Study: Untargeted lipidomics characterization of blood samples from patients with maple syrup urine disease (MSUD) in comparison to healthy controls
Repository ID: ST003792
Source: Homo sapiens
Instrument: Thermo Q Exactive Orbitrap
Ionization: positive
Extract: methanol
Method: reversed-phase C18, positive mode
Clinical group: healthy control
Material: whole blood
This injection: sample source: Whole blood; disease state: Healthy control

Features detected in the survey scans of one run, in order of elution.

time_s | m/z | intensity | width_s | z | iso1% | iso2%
161 | 228.2320 | 4.6e4 | 13 | - | - | -
162 | 626.2144 | 2.4e5 | 8 | - | - | -
162 | 184.0772 | 1.3e5 | 5 | - | - | -
163 | 817.5759 | 3.1e5 | 9 | - | - | -
163 | 461.3617 | 3.0e5 | 10 | 1 | 33 | -
163 | 343.2949 | 8.9e4 | 25 | - | - | -
165 | 820.5230 | 3.1e5 | 6 | - | - | -
165 | 1488.1507 | 3.0e5 | 4 | - | - | -
165 | 292.1023 | 8.9e4 | 8 | - | - | -
165 | 328.3200 | 6.5e4 | 11 | - | - | -
166 | 749.6135 | 3.0e5 | 5 | - | - | -
166 | 936.7494 | 2.7e5 | 6 | 1 | 55 | -
166 | 175.0898 | 5.7e4 | 30 | - | - | -
167 | 579.5323 | 2.6e5 | 9 | - | - | -
167 | 725.5053 | 6.4e4 | 8 | - | - | -
168 | 384.3334 | 2.3e5 | 8 | - | - | -
168 | 801.6450 | 1.8e5 | 6 | - | - | -
168 | 686.5554 | 1.5e5 | 8 | - | - | -
168 | 830.5617 | 1.4e5 | 6 | - | - | -
168 | 225.1080 | 8.4e4 | 38 | - | - | -
170 | 659.5384 | 1.1e5 | 9 | - | - | -
170 | 219.1742 | 4.6e4 | 9 | - | - | -
171 | 754.5359 | 2.8e5 | 5 | - | - | -
171 | 657.2344 | 1.6e5 | 5 | - | - | -
172 | 730.5391 | 3.4e5 | 5 | - | - | -
173 | 868.6511 | 2.6e5 | 8 | - | - | -
173 | 264.1446 | 5.6e4 | 10 | - | - | -
175 | 603.5334 | 3.6e5 | 4 | - | - | -
175 | 1488.0928 | 3.3e5 | 6 | - | - | -
175 | 740.5540 | 2.5e5 | 5 | - | - | -
175 | 662.6054 | 1.6e5 | 8 | - | - | -
175 | 831.6843 | 1.2e5 | 9 | - | - | -
175 | 530.9809 | 6.6e4 | 20 | - | - | -
176 | 824.6114 | 2.9e5 | 6 | - | - | -
176 | 200.0593 | 8.0e4 | 98 | - | - | -
177 | 918.7372 | 2.9e5 | 9 | 1 | 59 | -
177 | 854.6748 | 1.7e5 | 5 | - | - | -
178 | 197.1510 | 3.1e5 | 7 | - | - | -
178 | 848.6852 | 2.5e5 | 9 | - | - | -
178 | 661.5542 | 2.3e5 | 14 | - | - | -
178 | 944.7546 | 8.1e4 | 15 | - | - | -
178 | 202.9691 | 7.3e4 | 9 | - | - | -
178 | 213.1483 | 6.4e4 | 10 | - | - | -
178 | 144.1381 | 5.9e4 | 6 | - | - | -
178 | 225.1960 | 5.9e4 | 15 | - | - | -
180 | 282.2785 | 2.4e5 | 6 | - | - | -
180 | 869.7208 | 1.7e5 | 8 | - | - | -
180 | 730.6069 | 1.2e5 | 6 | - | - | -
180 | 350.3264 | 9.1e4 | 116 | - | - | -
180 | 199.1803 | 5.2e4 | 67 | - | - | -
181 | 605.5536 | 3.4e5 | 6 | - | - | -
181 | 544.4718 | 3.0e5 | 4 | - | - | -
181 | 920.7531 | 2.4e5 | 10 | - | - | -
181 | 413.2660 | 6.8e4 | 7 | - | - | -
181 | 710.5701 | 5.9e4 | 7 | - | - | -
182 | 756.6335 | 2.9e5 | 6 | - | - | -
182 | 149.0233 | 2.0e5 | 19 | - | - | -
182 | 946.7683 | 1.7e5 | 5 | 1 | 55 | -
182 | 779.6282 | 1.2e5 | 8 | - | - | -
182 | 335.2212 | 1.1e5 | 6 | - | - | -
183 | 849.7026 | 2.8e5 | 4 | - | - | -
183 | 696.6500 | 1.8e5 | 5 | - | - | -
183 | 148.8712 | 1.8e5 | 6 | - | - | -
183 | 874.6635 | 1.0e5 | 5 | - | - | -
183 | 527.4349 | 9.2e4 | 119 | - | - | -
185 | 825.6199 | 3.2e5 | 8 | - | - | -
185 | 124.9999 | 2.4e5 | 11 | - | - | -
185 | 226.1199 | 1.9e5 | 13 | - | - | -
185 | 847.7260 | 1.3e5 | 5 | - | - | -
185 | 483.4078 | 1.0e5 | 48 | - | - | -
185 | 163.0752 | 6.8e4 | 30 | - | - | -
186 | 600.5185 | 1.5e5 | 5 | - | - | -
186 | 366.3727 | 5.4e4 | 11 | - | - | -
187 | 694.5757 | 2.4e5 | 8 | - | - | -
187 | 274.2738 | 8.8e4 | 61 | - | - | -
188 | 313.2731 | 2.6e5 | 8 | - | - | -
188 | 764.6375 | 2.2e5 | 5 | - | - | -
188 | 339.2888 | 2.2e5 | 5 | - | - | -
188 | 857.7116 | 1.2e5 | 9 | - | - | -
188 | 159.1127 | 7.1e4 | 46 | - | - | -
188 | 783.5714 | 6.9e4 | 13 | - | - | -
190 | 784.6164 | 3.2e5 | 9 | - | - | -
190 | 922.7670 | 2.0e5 | 9 | 1 | 51 | -
190 | 540.5348 | 1.6e5 | 6 | - | - | -
190 | 211.1327 | 7.3e4 | 16 | - | - | -
191 | 151.1116 | 1.5e5 | 5 | - | - | -
192 | 863.6976 | 2.3e5 | 5 | - | - | -
192 | 301.2158 | 1.4e5 | 5 | - | - | -
192 | 948.7826 | 1.0e5 | 14 | - | - | -
192 | 366.9754 | 8.1e4 | 53 | - | - | -
193 | 876.7274 | 3.3e5 | 11 | 1 | 54 | -
193 | 184.0817 | 2.7e5 | 27 | - | - | -
193 | 263.1700 | 2.6e5 | 48 | 1 | 20 | -
193 | 701.5480 | 2.6e5 | 10 | - | - | -
193 | 945.7863 | 2.5e5 | 10 | 1 | 61 | -
193 | 705.5739 | 2.5e5 | 4 | - | - | -
193 | 712.6229 | 2.4e5 | 4 | - | - | -
193 | 726.6375 | 2.1e5 | 5 | - | - | -
193 | 781.6899 | 2.0e5 | 8 | - | - | -
193 | 394.3526 | 1.5e5 | 57 | - | - | -
193 | 147.1167 | 1.4e5 | 5 | - | - | -
193 | 327.0079 | 9.9e4 | 229 | - | - | -
193 | 925.6867 | 9.7e4 | 6 | - | - | -
193 | 333.2994 | 7.6e4 | 21 | - | - | -
193 | 245.1857 | 7.5e4 | 28 | - | - | -
193 | 195.1379 | 7.3e4 | 33 | - | - | -
193 | 168.1745 | 6.2e4 | 53 | - | - | -
195 | 213.1483 | 1.3e5 | 5 | - | - | -
195 | 971.8024 | 9.1e4 | 5 | - | - | -
195 | 260.1168 | 7.0e4 | 43 | - | - | -
195 | 341.3048 | 5.7e4 | 10 | - | - | -
196 | 663.6473 | 3.4e5 | 4 | - | - | -
196 | 449.3372 | 2.1e5 | 15 | - | - | -
196 | 723.7324 | 1.8e5 | 6 | - | - | -
196 | 928.7581 | 1.5e5 | 13 | 1 | 82 | -
197 | 898.7237 | 3.0e5 | 5 | - | - | -
197 | 780.6871 | 2.7e5 | 8 | - | - | -
197 | 217.1044 | 1.3e5 | 13 | - | - | -
197 | 413.2659 | 1.1e5 | 26 | - | - | -
197 | 752.6529 | 1.1e5 | 6 | - | - | -
197 | 329.0051 | 8.3e4 | 117 | - | - | -
199 | 836.7323 | 2.5e5 | 9 | - | - | -
199 | 661.5552 | 1.8e5 | 4 | - | - | -
199 | 848.7323 | 1.0e5 | 6 | - | - | -
199 | 884.7386 | 9.5e4 | 8 | - | - | -
199 | 974.8330 | 9.1e4 | 6 | - | - | -
200 | 834.7177 | 2.7e5 | 6 | 1 | 49 | -
200 | 853.7264 | 2.6e5 | 4 | - | - | -
200 | 458.4202 | 2.5e5 | 26 | - | - | -
200 | 303.2316 | 2.1e5 | 5 | - | - | -
200 | 738.6745 | 1.9e5 | 5 | - | - | -
200 | 464.3733 | 1.5e5 | 22 | - | - | -
200 | 140.1263 | 1.4e5 | 105 | - | - | -
200 | 838.7468 | 1.4e5 | 6 | - | - | -
200 | 269.1858 | 1.3e5 | 101 | - | - | -
200 | 751.5618 | 9.6e4 | 20 | - | - | -
200 | 975.8393 | 9.3e4 | 9 | - | - | -
200 | 450.3578 | 8.9e4 | 18 | - | - | -
200 | 283.2014 | 5.3e4 | 29 | - | - | -
200 | 181.1699 | 5.2e4 | 96 | - | - | -
200 | 269.2474 | 5.2e4 | 17 | - | - | -
201 | 912.7642 | 3.6e5 | 5 | 1 | 49 | -
201 | 161.1324 | 2.9e5 | 5 | - | - | -
201 | 203.1126 | 2.7e5 | 42 | - | - | -
201 | 319.2265 | 2.1e5 | 8 | - | - | -
201 | 464.3162 | 1.4e5 | 32 | - | - | -
201 | 202.0923 | 9.6e4 | 28 | - | - | -
201 | 786.6568 | 8.8e4 | 6 | - | - | -
201 | 219.0904 | 5.6e4 | 13 | - | - | -
202 | 911.7083 | 1.3e5 | 5 | - | - | -
202 | 893.7213 | 1.1e5 | 6 | - | - | -
202 | 957.8260 | 7.7e4 | 9 | - | - | -
202 | 686.6388 | 7.4e4 | 9 | - | - | -
202 | 877.7671 | 6.9e4 | 5 | - | - | -
202 | 938.7783 | 6.4e4 | 5 | - | - | -
202 | 790.5578 | 6.1e4 | 14 | - | - | -
204 | 929.7907 | 3.0e5 | 6 | - | - | -
204 | 789.6770 | 2.2e5 | 7 | - | - | -
204 | 959.8467 | 2.1e5 | 4 | 1 | 69 | -
204 | 897.7510 | 1.9e5 | 4 | - | - | -
204 | 933.8273 | 9.6e4 | 6 | - | - | -
204 | 812.6703 | 7.5e4 | 10 | - | - | -
204 | 905.7989 | 6.5e4 | 5 | - | - | -
204 | 946.8434 | 6.5e4 | 6 | - | - | -
204 | 944.8275 | 6.5e4 | 8 | - | - | -
204 | 261.1308 | 5.7e4 | 14 | - | - | -
205 | 931.8084 | 2.0e5 | 8 | - | - | -
205 | 385.3471 | 1.6e5 | 14 | - | - | -
205 | 974.8733 | 8.7e4 | 6 | - | - | -
205 | 273.1672 | 7.4e4 | 18 | - | - | -
205 | 262.1498 | 6.8e4 | 23 | - | - | -
206 | 726.6599 | 3.4e5 | 5 | - | - | -
206 | 899.7652 | 7.1e4 | 5 | - | - | -
206 | 516.2087 | 4.5e4 | 8 | - | - | -
208 | 199.1805 | 3.9e4 | 8 | - | - | -
209 | 830.7223 | 1.7e5 | 5 | - | - | -
209 | 805.7091 | 1.3e5 | 6 | - | - | -
210 | 313.1433 | 9.1e4 | 126 | - | - | -
211 | 885.7698 | 3.3e5 | 5 | - | - | -
211 | 799.6739 | 2.4e5 | 6 | - | - | -
211 | 521.4569 | 1.9e5 | 5 | - | - | -
211 | 495.4405 | 1.9e5 | 4 | - | - | -
211 | 226.2166 | 1.1e5 | 109 | - | - | -
211 | 264.1448 | 8.9e4 | 105 | - | - | -
211 | 405.2999 | 7.8e4 | 109 | - | - | -
211 | 506.4414 | 6.4e4 | 42 | - | - | -
211 | 228.1596 | 5.5e4 | 86 | - | - | -
211 | 290.1597 | 5.1e4 | 9 | - | - | -
211 | 333.2999 | 4.8e4 | 81 | - | - | -
213 | 506.4205 | 3.2e5 | 27 | 1 | 33 | -
213 | 393.2897 | 1.5e5 | 111 | - | - | -
213 | 363.2529 | 1.0e5 | 106 | - | - | -
213 | 682.5464 | 9.3e4 | 56 | - | - | -
213 | 415.2115 | 9.1e4 | 91 | - | - | -
213 | 638.5199 | 8.7e4 | 39 | - | - | -
213 | 659.5125 | 7.8e4 | 13 | - | - | -
213 | 227.2006 | 6.3e4 | 92 | - | - | -
213 | 494.4111 | 6.3e4 | 14 | - | - | -
213 | 783.5728 | 5.9e4 | 11 | - | - | -
213 | 163.0754 | 5.4e4 | 85 | - | - | -
